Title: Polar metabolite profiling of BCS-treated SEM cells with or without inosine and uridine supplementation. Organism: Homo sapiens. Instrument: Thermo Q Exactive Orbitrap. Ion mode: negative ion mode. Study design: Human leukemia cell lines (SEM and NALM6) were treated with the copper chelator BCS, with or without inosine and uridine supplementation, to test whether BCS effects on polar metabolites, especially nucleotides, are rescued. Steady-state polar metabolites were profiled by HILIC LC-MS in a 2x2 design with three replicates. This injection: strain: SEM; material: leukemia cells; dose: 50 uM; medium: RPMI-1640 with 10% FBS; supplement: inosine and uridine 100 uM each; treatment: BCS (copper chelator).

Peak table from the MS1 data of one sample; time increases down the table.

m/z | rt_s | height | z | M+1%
177.032 | 392 | 1.0e5 | - | -
215.978 | 392 | 1.0e5 | - | -
330.052 | 392 | 9.5e4 | - | -
393.981 | 392 | 9.4e4 | - | -
432.082 | 392 | 8.4e4 | - | -
493.100 | 392 | 7.4e4 | - | -
159.067 | 392 | 6.7e4 | - | -
401.057 | 393 | 7.2e5 | - | -
249.062 | 393 | 3.1e5 | - | -
504.067 | 393 | 3.0e5 | - | -
221.031 | 393 | 1.6e5 | - | -
846.591 | 393 | 1.4e5 | - | -
115.041 | 393 | 1.4e5 | - | -
503.195 | 393 | 1.3e5 | - | -
212.974 | 393 | 1.3e5 | - | -
347.043 | 393 | 1.2e5 | - | -
541.084 | 393 | 1.1e5 | - | -
389.017 | 393 | 1.1e5 | - | -
394.915 | 393 | 1.0e5 | - | -
382.063 | 394 | 2.8e5 | - | -
364.053 | 394 | 1.7e5 | - | -
291.008 | 394 | 1.6e5 | - | -
284.268 | 394 | 1.4e5 | - | -
151.997 | 394 | 1.2e5 | - | -
123.903 | 394 | 1.1e5 | - | -
808.122 | 394 | 1.1e5 | - | -
257.030 | 395 | 4.3e5 | - | -
166.055 | 395 | 3.4e5 | - | -
223.046 | 395 | 2.4e5 | - | -
152.982 | 395 | 1.6e5 | - | -
127.041 | 395 | 1.6e5 | - | -
251.997 | 395 | 1.3e5 | - | -
249.025 | 395 | 1.1e5 | - | -
627.948 | 395 | 1.0e5 | - | -
459.059 | 395 | 9.9e4 | - | -
116.037 | 395 | 9.6e4 | - | -
521.059 | 395 | 9.5e4 | - | -
334.998 | 395 | 9.4e4 | - | -
331.048 | 396 | 4.1e5 | - | -
433.043 | 396 | 4.0e5 | - | -
820.573 | 396 | 2.0e5 | - | -
225.041 | 396 | 1.5e5 | - | -
228.000 | 396 | 1.3e5 | - | -
605.003 | 396 | 1.2e5 | - | -
505.102 | 396 | 1.2e5 | - | -
140.037 | 396 | 1.2e5 | - | -
210.984 | 396 | 1.1e5 | - | -
171.104 | 396 | 1.1e5 | - | -
202.037 | 396 | 8.2e4 | - | -
339.200 | 397 | 6.4e5 | - | -
350.054 | 397 | 5.5e5 | 1 | 24
425.057 | 397 | 5.2e5 | 1 | 27
242.177 | 397 | 3.8e5 | - | -
331.067 | 397 | 2.1e5 | - | -
517.211 | 397 | 1.0e5 | - | -
409.026 | 397 | 1.0e5 | - | -
390.049 | 398 | 3.7e5 | - | -
408.059 | 398 | 2.8e5 | - | -
325.998 | 398 | 2.4e5 | - | -
229.036 | 398 | 1.6e5 | - | -
145.052 | 398 | 1.4e5 | - | -
626.953 | 398 | 1.4e5 | - | -
402.060 | 398 | 1.2e5 | - | -
443.068 | 398 | 1.1e5 | - | -
432.046 | 398 | 8.8e4 | - | -
228.994 | 400 | 4.6e5 | - | -
173.083 | 400 | 3.8e5 | - | -
422.003 | 400 | 3.7e5 | - | -
381.031 | 400 | 2.4e5 | - | -
391.088 | 400 | 1.6e5 | - | -
379.088 | 400 | 1.5e5 | - | -
210.034 | 400 | 1.1e5 | - | -
403.061 | 400 | 1.0e5 | - | -
135.972 | 400 | 1.0e5 | - | -
744.556 | 400 | 9.5e4 | - | -
335.062 | 400 | 8.3e4 | - | -
226.997 | 401 | 1.3e6 | - | -
131.019 | 401 | 2.0e5 | - | -
165.998 | 401 | 8.6e4 | - | -
419.082 | 401 | 8.2e4 | - | -
387.038 | 401 | 7.0e4 | - | -
84.009 | 401 | 6.7e4 | - | -
88.004 | 402 | 1.2e6 | - | -
465.105 | 402 | 2.3e5 | - | -
263.041 | 402 | 2.0e5 | - | -
409.079 | 402 | 1.7e5 | - | -
393.049 | 402 | 1.5e5 | - | -
412.078 | 402 | 1.5e5 | - | -
389.073 | 402 | 1.0e5 | - | -
395.063 | 403 | 1.3e6 | 1 | 18
394.068 | 403 | 4.1e5 | - | -
413.074 | 403 | 4.0e5 | - | -
379.068 | 403 | 2.1e5 | - | -
377.072 | 403 | 1.7e5 | - | -
407.063 | 403 | 1.6e5 | - | -
410.075 | 403 | 1.6e5 | - | -
267.072 | 403 | 1.4e5 | - | -
509.095 | 403 | 1.3e5 | - | -
404.087 | 403 | 1.2e5 | - | -
144.008 | 403 | 1.1e5 | - | -
345.027 | 403 | 9.8e4 | - | -
439.089 | 403 | 8.5e4 | - | -
319.067 | 403 | 8.5e4 | - | -
394.080 | 403 | 7.3e4 | - | -
433.079 | 404 | 5.3e5 | - | -
449.074 | 404 | 4.9e5 | 1 | 20
405.084 | 404 | 4.4e5 | 1 | 23
349.058 | 404 | 3.5e5 | - | -
377.053 | 404 | 3.1e5 | - | -
641.017 | 404 | 2.4e5 | - | -
248.046 | 404 | 2.4e5 | - | -
399.095 | 404 | 2.3e5 | - | -
448.078 | 404 | 1.7e5 | - | -
361.077 | 404 | 1.5e5 | - | -
321.064 | 404 | 1.3e5 | - | -
432.083 | 404 | 1.1e5 | - | -
435.095 | 404 | 8.5e4 | - | -
353.053 | 405 | 1.4e6 | - | -
365.053 | 405 | 1.1e6 | 1 | 14
277.037 | 405 | 7.0e5 | - | -
249.042 | 405 | 7.0e5 | - | -
378.048 | 405 | 5.8e5 | - | -
477.069 | 405 | 5.3e5 | - | -
352.057 | 405 | 3.7e5 | - | -
167.022 | 405 | 3.7e5 | - | -
495.079 | 405 | 2.8e5 | - | -
383.064 | 405 | 2.6e5 | - | -
380.064 | 405 | 2.4e5 | - | -
467.085 | 405 | 2.3e5 | - | -
323.079 | 405 | 1.6e5 | - | -
276.041 | 405 | 1.6e5 | - | -
403.555 | 405 | 9.4e4 | - | -
118.006 | 405 | 9.2e4 | - | -
387.078 | 405 | 8.5e4 | - | -
122.087 | 405 | 8.1e4 | - | -
117.021 | 407 | 7.3e5 | - | -
369.084 | 407 | 4.6e5 | - | -
201.052 | 407 | 3.3e5 | - | -
364.057 | 407 | 2.7e5 | - | -
362.054 | 407 | 2.0e5 | - | -
421.079 | 407 | 1.7e5 | - | -
368.088 | 407 | 1.3e5 | - | -
129.094 | 407 | 1.2e5 | - | -
849.610 | 407 | 8.3e4 | - | -
111.021 | 407 | 6.8e4 | - | -
87.009 | 408 | 1.6e6 | - | -
366.073 | 408 | 8.7e5 | - | -
338.078 | 408 | 8.4e5 | - | -
266.998 | 408 | 1.3e5 | - | -
294.179 | 408 | 8.9e4 | - | -
283.264 | 409 | 6.3e5 | - | -
227.202 | 409 | 2.1e5 | - | -
293.069 | 409 | 1.7e5 | - | -
91.022 | 409 | 1.6e5 | - | -
143.073 | 409 | 7.6e4 | - | -
255.233 | 410 | 1.3e6 | - | -
316.991 | 410 | 1.3e6 | - | -
169.009 | 410 | 3.2e5 | - | -
664.118 | 410 | 1.8e5 | - | -
229.959 | 410 | 1.8e5 | - | -
199.992 | 410 | 1.3e5 | - | -
393.981 | 410 | 1.0e5 | - | -
109.042 | 410 | 9.9e4 | - | -
308.066 | 411 | 1.5e6 | - | -
117.021 | 411 | 1.1e6 | - | -
338.062 | 411 | 7.8e5 | - | -
141.020 | 411 | 3.6e5 | - | -
115.078 | 411 | 1.6e5 | - | -
198.987 | 411 | 1.3e5 | - | -
163.015 | 412 | 3.3e5 | - | -
322.994 | 412 | 3.0e5 | - | -
365.043 | 412 | 1.5e5 | - | -
325.184 | 414 | 1.2e6 | - | -
311.169 | 414 | 9.4e5 | - | -
459.044 | 414 | 3.2e5 | - | -
135.047 | 414 | 2.4e5 | - | -
317.994 | 414 | 2.4e5 | - | -
199.171 | 414 | 1.9e5 | - | -
85.008 | 414 | 1.6e5 | - | -
103.007 | 414 | 1.6e5 | - | -
127.021 | 414 | 1.5e5 | - | -
72.993 | 414 | 1.4e5 | - | -
117.021 | 415 | 1.4e6 | - | -
135.026 | 415 | 1.1e6 | - | -
313.023 | 415 | 4.9e5 | - | -
163.035 | 415 | 4.5e5 | - | -
157.124 | 415 | 3.6e5 | - | -
418.995 | 415 | 3.1e5 | - | -
329.073 | 415 | 2.6e5 | - | -
86.025 | 415 | 2.5e5 | - | -
124.989 | 415 | 1.8e5 | - | -
247.027 | 415 | 1.6e5 | - | -
148.995 | 415 | 1.6e5 | - | -
149.047 | 415 | 1.5e5 | - | -
353.036 | 415 | 1.4e5 | - | -
247.063 | 415 | 1.3e5 | - | -
263.058 | 416 | 1.5e6 | - | -
157.013 | 416 | 4.5e5 | - | -
141.021 | 416 | 2.6e5 | - | -
203.038 | 416 | 2.2e5 | - | -
185.008 | 416 | 2.0e5 | - | -
271.067 | 416 | 1.6e5 | - | -
71.014 | 417 | 8.6e5 | - | -
487.039 | 417 | 6.7e5 | - | -
394.008 | 417 | 4.3e5 | - | -
293.176 | 417 | 3.7e5 | - | -
179.057 | 417 | 2.6e5 | - | -
315.033 | 417 | 2.2e5 | - | -
116.984 | 417 | 2.0e5 | - | -
558.998 | 417 | 1.9e5 | - | -
363.093 | 417 | 1.8e5 | - | -
354.068 | 417 | 1.7e5 | - | -
184.962 | 417 | 1.5e5 | - | -
131.000 | 417 | 1.4e5 | - | -
87.009 | 418 | 1.6e6 | - | -
369.013 | 418 | 1.6e6 | 1 | 15
299.062 | 418 | 6.0e5 | - | -
515.034 | 418 | 4.6e5 | - | -
373.062 | 418 | 3.0e5 | - | -
290.056 | 418 | 3.0e5 | - | -
279.069 | 418 | 2.9e5 | - | -
98.025 | 418 | 2.8e5 | - | -
376.050 | 418 | 2.8e5 | - | -
173.006 | 418 | 1.8e5 | - | -
336.327 | 418 | 1.7e5 | - | -
422.996 | 418 | 1.6e5 | - | -
76.764 | 418 | 1.6e5 | - | -
112.005 | 418 | 1.5e5 | - | -
83.762 | 418 | 1.3e5 | - | -
441.088 | 418 | 1.1e5 | - | -
142.016 | 418 | 9.8e4 | - | -
108.004 | 418 | 8.1e4 | - | -
163.033 | 419 | 1.5e6 | - | -
163.032 | 419 | 1.2e6 | - | -
135.035 | 419 | 1.0e6 | - | -
189.041 | 419 | 9.8e5 | - | -
291.053 | 419 | 7.9e5 | - | -
162.970 | 419 | 7.6e5 | - | -
135.072 | 419 | 5.7e5 | - | -
307.066 | 419 | 5.3e5 | - | -
101.005 | 419 | 4.0e5 | - | -
297.153 | 419 | 3.3e5 | - | -
85.010 | 419 | 2.9e5 | - | -
256.236 | 419 | 2.4e5 | - | -
163.041 | 419 | 2.4e5 | - | -
365.012 | 419 | 2.1e5 | - | -
184.980 | 419 | 2.0e5 | - | -
103.032 | 419 | 1.9e5 | - | -
239.004 | 419 | 1.9e5 | - | -
535.052 | 419 | 1.7e5 | - | -
264.061 | 419 | 1.6e5 | - | -
175.014 | 419 | 1.5e5 | - | -
205.160 | 419 | 1.5e5 | - | -
163.037 | 421 | 5.0e5 | - | -
135.040 | 421 | 4.5e5 | - | -
163.011 | 421 | 4.1e5 | - | -
446.990 | 421 | 4.1e5 | - | -
135.021 | 421 | 3.9e5 | - | -
377.034 | 421 | 3.3e5 | - | -
103.001 | 421 | 3.2e5 | - | -
395.044 | 421 | 3.0e5 | - | -
325.058 | 421 | 2.7e5 | - | -
338.051 | 421 | 2.0e5 | - | -
135.048 | 421 | 1.9e5 | - | -
185.970 | 421 | 1.7e5 | - | -
144.031 | 421 | 1.1e5 | - | -
84.013 | 421 | 8.2e4 | - | -
262.062 | 422 | 3.6e5 | - | -
102.977 | 422 | 1.4e5 | - | -
377.053 | 422 | 1.2e5 | - | -
135.026 | 423 | 7.4e5 | - | -
100.040 | 423 | 2.3e5 | - | -
153.032 | 423 | 1.4e5 | - | -
351.055 | 423 | 1.3e5 | - | -
181.073 | 424 | 6.9e5 | - | -
95.980 | 424 | 2.5e5 | - | -
136.042 | 424 | 2.4e5 | - | -
81.046 | 424 | 2.2e5 | - | -
353.089 | 424 | 1.4e5 | - | -
219.176 | 424 | 1.0e5 | - | -
80.965 | 425 | 1.2e6 | - | -
163.013 | 425 | 2.7e5 | - | -
214.986 | 425 | 1.9e5 | - | -
393.981 | 425 | 1.5e5 | - | -
193.008 | 425 | 1.5e5 | - | -
284.268 | 425 | 1.3e5 | - | -
129.093 | 425 | 1.0e5 | - | -
114.021 | 426 | 2.1e5 | - | -
165.020 | 426 | 2.0e5 | - | -
331.067 | 426 | 1.4e5 | - | -
152.037 | 426 | 1.4e5 | - | -
427.958 | 426 | 1.1e5 | - | -
180.068 | 426 | 1.1e5 | - | -
131.019 | 426 | 1.0e5 | - | -
140.037 | 426 | 9.6e4 | - | -
88.040 | 428 | 5.9e5 | - | -
96.960 | 428 | 1.1e5 | - | -
187.026 | 428 | 9.2e4 | - | -
156.003 | 428 | 6.7e4 | - | -
115.005 | 429 | 1.4e6 | - | -
101.005 | 429 | 2.4e5 | - | -
323.026 | 429 | 1.5e5 | - | -
352.069 | 429 | 1.5e5 | - | -
379.068 | 429 | 1.4e5 | - | -
100.986 | 429 | 1.4e5 | - | -
318.064 | 429 | 1.3e5 | - | -
379.007 | 429 | 1.3e5 | - | -
210.034 | 429 | 1.2e5 | - | -
241.217 | 429 | 8.4e4 | - | -
231.032 | 429 | 8.3e4 | - | -
257.974 | 429 | 8.2e4 | - | -
190.032 | 429 | 7.4e4 | - | -
212.076 | 430 | 4.2e5 | - | -
262.065 | 430 | 3.1e5 | - | -
128.984 | 430 | 2.6e5 | - | -
263.041 | 430 | 1.2e5 | - | -
325.041 | 430 | 1.1e5 | - | -
820.574 | 431 | 1.3e5 | - | -
100.008 | 431 | 1.0e5 | - | -
137.106 | 431 | 9.8e4 | - | -
245.971 | 432 | 1.6e5 | - | -
335.016 | 432 | 1.4e5 | - | -
234.062 | 432 | 1.2e5 | - | -
185.113 | 432 | 1.1e5 | - | -
100.988 | 432 | 7.0e4 | - | -
343.052 | 433 | 7.5e5 | 1 | 16
191.040 | 433 | 3.3e5 | - | -
362.053 | 433 | 2.2e5 | - | -
123.903 | 433 | 2.2e5 | - | -
330.021 | 433 | 1.6e5 | - | -
279.037 | 433 | 1.4e5 | - | -
497.024 | 433 | 1.3e5 | - | -
302.051 | 433 | 1.2e5 | - | -
166.055 | 434 | 3.5e5 | - | -
297.883 | 434 | 2.4e5 | - | -
266.998 | 434 | 1.5e5 | - | -
198.987 | 434 | 1.5e5 | - | -
96.977 | 434 | 1.4e5 | - | -
91.022 | 434 | 1.3e5 | - | -
125.026 | 434 | 1.1e5 | - | -
846.591 | 434 | 9.8e4 | - | -
305.032 | 436 | 3.0e5 | - | -
76.970 | 436 | 2.9e5 | - | -
391.069 | 436 | 2.3e5 | - | -
324.046 | 436 | 1.7e5 | - | -
315.056 | 436 | 1.6e5 | - | -
101.061 | 436 | 1.1e5 | - | -
125.901 | 436 | 7.0e4 | - | -
71.014 | 437 | 1.3e6 | - | -
281.051 | 437 | 9.7e5 | - | -
350.041 | 437 | 6.0e5 | - | -
160.026 | 437 | 2.9e5 | - | -
275.002 | 437 | 1.7e5 | - | -
85.004 | 437 | 1.6e5 | - | -
212.974 | 437 | 1.4e5 | - | -
162.014 | 437 | 1.1e5 | - | -
297.023 | 437 | 9.6e4 | - | -
82.030 | 437 | 8.9e4 | - | -
207.052 | 437 | 8.0e4 | - | -
144.968 | 438 | 5.3e5 | - | -
322.047 | 438 | 3.6e5 | - | -
354.057 | 438 | 2.2e5 | - | -
367.033 | 438 | 2.0e5 | - | -
73.029 | 438 | 1.6e5 | - | -
397.008 | 438 | 1.5e5 | - | -
139.995 | 438 | 1.2e5 | - | -
193.036 | 438 | 1.1e5 | - | -
323.043 | 439 | 1.2e6 | - | -
416.947 | 439 | 1.7e5 | - | -
540.985 | 439 | 1.4e5 | - | -
238.979 | 439 | 1.4e5 | - | -
101.005 | 439 | 1.3e5 | - | -
287.040 | 439 | 8.8e4 | - | -
102.028 | 439 | 8.2e4 | - | -
380.052 | 440 | 5.3e5 | - | -
134.867 | 440 | 4.0e5 | - | -
331.028 | 440 | 2.7e5 | - | -
332.031 | 440 | 1.3e5 | - | -
364.041 | 441 | 8.4e5 | - | -
316.036 | 441 | 5.2e5 | - | -
189.022 | 441 | 2.7e5 | - | -
422.003 | 441 | 1.5e5 | - | -
349.022 | 441 | 1.5e5 | - | -
248.973 | 441 | 1.4e5 | - | -
118.006 | 441 | 8.7e4 | - | -
71.014 | 443 | 1.6e6 | - | -
138.987 | 443 | 5.5e5 | - | -
373.077 | 443 | 1.9e5 | - | -
267.072 | 443 | 1.5e5 | - | -
128.000 | 443 | 1.2e5 | - | -
361.039 | 443 | 8.6e4 | - | -
333.027 | 444 | 3.4e5 | - | -
467.085 | 444 | 1.8e5 | - | -
392.051 | 444 | 1.3e5 | - | -
288.041 | 445 | 3.6e5 | - | -
318.096 | 445 | 3.4e5 | - | -
305.015 | 445 | 3.0e5 | - | -
202.974 | 445 | 2.9e5 | - | -
378.036 | 445 | 2.4e5 | - | -
256.096 | 445 | 1.7e5 | - | -
